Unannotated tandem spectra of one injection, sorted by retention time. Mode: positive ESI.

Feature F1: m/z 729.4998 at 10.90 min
211.0592	203
239.1048	101
435.3029	130
479.3395	113
490.3685	133
491.3346	504
492.3377	180
531.3619	437
545.3994	104
571.3917	164
571.4416	134
572.4002	195
593.4360	264
594.4365	160
661.4657	130
712.4841	129
727.4668	109
729.4929	999

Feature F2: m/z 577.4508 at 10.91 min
139.9177	52
150.0247	53
222.1958	51
229.1926	50
289.2040	53
319.2300	50
321.1952	54
325.2517	81
349.2319	50
397.1014	57
441.2952	86
524.6406	56
534.3732	53
535.3906	52
561.4600	56
574.4181	297
575.4233	252
577.4459	999

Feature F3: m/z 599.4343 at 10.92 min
146.1133	42
226.9502	57
231.1766	42
241.1167	44
315.2022	47
316.2227	38
343.2213	144
344.2151	66
345.2448	72
346.0529	49
378.2640	47
380.2719	45
485.3622	108
486.3570	65
531.0839	43
577.8430	43
597.4319	122
599.4257	999

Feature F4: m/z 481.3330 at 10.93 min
167.1145	63
206.0457	57
226.2100	48
228.1360	55
229.1352	49
377.9696	49
422.1058	50
435.4509	55
439.2903	48
439.3889	51
441.2958	999
442.3021	205
443.2966	102
478.0454	57
478.3302	126
478.3909	111
479.3372	222
481.3282	759

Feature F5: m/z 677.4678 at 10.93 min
195.0998	462
211.0574	628
279.1417	456
313.2653	344
407.2777	360
507.3680	381
519.3663	403
547.3989	988
548.4020	494
560.3978	360
573.4108	730
574.4072	703
594.4139	333
607.4069	344
629.4593	301
640.9196	376
674.4510	542
675.4772	999

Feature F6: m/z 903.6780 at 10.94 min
148.1218	49
226.9518	99
245.1730	60
249.1155	65
441.1973	51
441.2958	999
442.2999	350
442.3645	56
443.3091	90
481.3376	70
481.5507	82
483.3393	52
485.3574	170
486.3625	76
489.3379	77
627.2470	61
702.8663	124
703.9061	51

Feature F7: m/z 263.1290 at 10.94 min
182.7935	66
248.2492	72
261.0194	52
261.0805	66
261.1299	221
263.1263	999

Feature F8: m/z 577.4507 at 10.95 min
135.1143	65
146.1227	65
221.2204	66
279.1894	107
282.2193	87
296.8080	92
311.2541	207
319.2253	242
320.2290	80
441.2971	130
560.4341	196
561.4507	165
562.4500	74
574.4208	107
574.5360	69
574.8891	74
575.3330	73
575.4268	999

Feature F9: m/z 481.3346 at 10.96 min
151.0379	58
161.1174	61
179.9547	86
223.8332	79
236.1997	58
373.2401	60
415.1985	56
417.3427	66
437.2050	58
438.2253	59
439.2968	97
441.2950	999
442.3003	208
444.3087	69
478.3094	85
478.3905	81
479.3582	190
481.3287	405

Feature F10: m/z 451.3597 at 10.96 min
146.1179	89
158.9645	91
175.0174	101
180.1042	93
226.7790	91
291.3094	93
369.2516	97
370.2328	87
381.3030	110
383.2737	175
387.2527	97
404.6606	95
405.3095	199
431.4021	97
435.3425	141
448.3470	148
449.3492	389
451.3562	999

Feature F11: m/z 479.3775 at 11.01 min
108.0929	109
109.0989	90
149.1391	124
155.1405	88
183.0624	90
211.2067	107
336.2694	94
371.2657	96
397.2550	94
405.3410	96
439.3964	92
441.2943	999
442.2986	335
454.3665	170
476.3730	191
477.3085	402
477.3767	124
477.4169	144

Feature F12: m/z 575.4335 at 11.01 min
161.1381	62
179.1490	56
227.1326	105
235.1269	57
285.2435	150
286.2424	55
291.1902	55
308.1964	66
325.1898	59
369.2665	71
439.3417	59
441.3018	117
463.3784	63
561.4474	242
572.4761	59
573.4118	191
573.5118	62
575.4258	999

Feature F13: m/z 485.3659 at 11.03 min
172.1176	80
173.0956	86
229.1356	80
229.1747	80
262.9012	84
351.7936	93
383.9061	80
425.3391	815
426.2632	80
426.3452	526
441.2975	389
442.2963	298
445.3700	89
467.3781	84
482.3093	84
482.3902	164
483.3899	248
485.3609	999

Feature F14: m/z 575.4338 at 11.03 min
159.0728	79
161.1369	80
177.0194	79
227.1312	97
239.2353	83
255.1842	76
279.0890	79
285.1702	80
285.2419	237
321.2494	86
417.9009	80
439.3310	89
459.5547	77
561.4464	361
572.4136	109
572.4845	79
573.4077	425
575.4259	999

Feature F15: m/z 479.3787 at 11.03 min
95.0841	93
129.0686	110
143.1452	99
159.1280	99
185.9912	105
198.9652	97
283.2575	105
307.1711	103
404.3573	107
432.3462	126
439.3194	97
441.2956	742
442.2947	278
460.3572	101
477.3062	421
477.3512	221
477.3916	247
479.3735	999

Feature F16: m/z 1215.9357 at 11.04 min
252.8810	97
258.1881	86
366.2360	154
449.3180	75
455.3699	70
490.3630	168
492.3538	103
503.3716	86
507.3791	73
517.3513	72
531.3713	135
593.4496	81
601.4385	165
619.4505	999
620.4596	324
621.4630	86
622.4617	130
687.4776	70

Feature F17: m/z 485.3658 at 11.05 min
205.0638	13
219.0616	29
425.3385	83
426.3449	12
441.2957	76
442.2970	23
443.3102	22
443.3308	14
443.3401	20
444.3832	12
445.2908	14
449.3320	15
461.2831	17
482.3064	24
482.3811	45
483.2926	13
483.3704	30
485.3601	999

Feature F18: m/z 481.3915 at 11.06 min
195.1341	85
204.0620	171
242.2859	83
294.0129	90
403.3602	109
403.3882	81
441.2943	999
442.3008	239
443.3057	164
444.3631	83
445.3655	99
461.4327	88
463.3781	145
464.3787	102
467.3588	93
478.3589	85
479.3690	370
481.3882	800

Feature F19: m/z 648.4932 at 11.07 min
155.0291	79
333.2080	150
335.2242	94
391.2424	116
474.3428	86
491.3330	109
515.3624	91
521.3823	88
543.3622	100
544.3804	113
558.3881	117
559.3986	88
612.4397	80
627.4517	94
644.4519	92
645.4658	999
646.4703	631
648.4895	591

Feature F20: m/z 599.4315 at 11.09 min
74.0137	640
141.0116	999
226.9602	576
258.8940	679
265.2058	576
273.1211	602
305.2503	576
315.1878	640
339.2500	653
343.2245	679
343.2910	589
349.2006	653
363.2107	999
499.3094	705
521.8200	589
579.4460	640
585.4540	615
597.4385	986

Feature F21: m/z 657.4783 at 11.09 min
252.8828	464
313.2681	319
343.1914	437
347.1481	324
489.3146	454
518.3897	378
530.4233	383
533.3609	454
559.4019	297
570.5337	297
573.4117	410
574.4091	378
587.4216	373
589.4594	302
593.4450	378
611.4247	497
655.4406	999
655.4861	529

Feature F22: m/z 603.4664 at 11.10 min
279.1931	11
313.2783	11
379.2479	11
585.4581	18
587.4833	15
599.4292	11
600.4293	46
601.4432	260
603.4609	999

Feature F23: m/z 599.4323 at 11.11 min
129.0709	141
158.9649	174
202.0596	123
226.9484	179
261.2174	121
285.2452	237
291.1886	131
307.2209	174
315.0240	126
315.1907	148
335.2654	121
362.9438	159
539.3770	121
593.7836	126
596.4979	194
597.4341	141
597.4481	209
599.4302	999

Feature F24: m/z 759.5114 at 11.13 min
226.9543	53
263.1238	44
277.1487	52
285.1534	47
359.2545	44
361.2005	72
445.2913	369
446.2982	117
517.3515	77
518.3522	46
519.3644	54
619.4576	106
620.4587	98
695.4839	65
756.5096	122
757.5172	100
757.6219	59
759.5040	999

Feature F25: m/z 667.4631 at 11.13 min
95.0880	268
155.0444	272
362.9232	480
418.8700	255
500.3433	485
501.3284	999
502.3289	565
541.3524	391
542.4144	259
580.3936	323
582.3914	378
587.4557	285
602.4343	268
603.4564	786
649.4590	310
663.4806	285
665.4872	620
667.4547	693

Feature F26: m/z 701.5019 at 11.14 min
158.9607	346
226.9513	561
323.1580	288
342.3090	215
430.9162	676
517.3812	280
547.3997	400
557.4296	258
565.2435	238
582.4604	207
587.4219	238
615.4123	238
669.9769	230
679.2338	211
697.5147	250
699.4835	261
699.9944	319
701.4948	999

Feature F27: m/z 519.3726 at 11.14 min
151.1166	178
154.1189	192
167.0788	189
177.0940	185
205.0825	318
236.1755	192
240.0827	181
332.1952	178
335.2713	189
349.2321	189
394.3263	174
479.3309	226
480.3445	248
516.3734	326
516.4088	211
516.4476	204
517.4227	999
519.3710	644

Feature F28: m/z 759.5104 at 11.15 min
275.1650	53
285.1506	34
361.1989	441
362.2009	48
362.9324	31
445.2945	121
446.2933	63
491.3360	45
519.3547	34
559.3898	31
619.4547	80
620.4565	59
655.4593	39
693.4792	35
755.5126	43
756.5026	67
757.5220	142
759.5011	999

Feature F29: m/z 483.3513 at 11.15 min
155.1087	76
217.0466	245
217.0750	69
218.0485	72
219.0649	69
229.1233	86
279.9206	70
344.8579	72
415.2802	74
425.3141	73
441.1557	77
441.2946	229
442.3050	239
480.5493	128
481.3130	100
481.3862	310
481.5567	140
483.3446	999

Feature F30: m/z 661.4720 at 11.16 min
211.0545	197
313.2640	187
362.9237	191
407.2774	171
507.3683	234
520.3578	236
533.3856	345
534.3934	267
535.3688	197
536.3450	183
563.3926	162
593.4389	247
657.4999	160
658.4578	181
658.4993	181
659.4440	265
659.4842	312
661.4622	999

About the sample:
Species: Cyanobacteria
Mass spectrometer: maXis
Preparation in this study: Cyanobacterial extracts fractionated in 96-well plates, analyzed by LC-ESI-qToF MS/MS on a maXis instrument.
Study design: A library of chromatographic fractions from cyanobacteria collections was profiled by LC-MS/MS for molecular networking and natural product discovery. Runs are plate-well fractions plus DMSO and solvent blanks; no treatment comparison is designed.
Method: LC-ESI-qToF MS/MS, maXis
Dataset: Cyanobacteria
MassIVE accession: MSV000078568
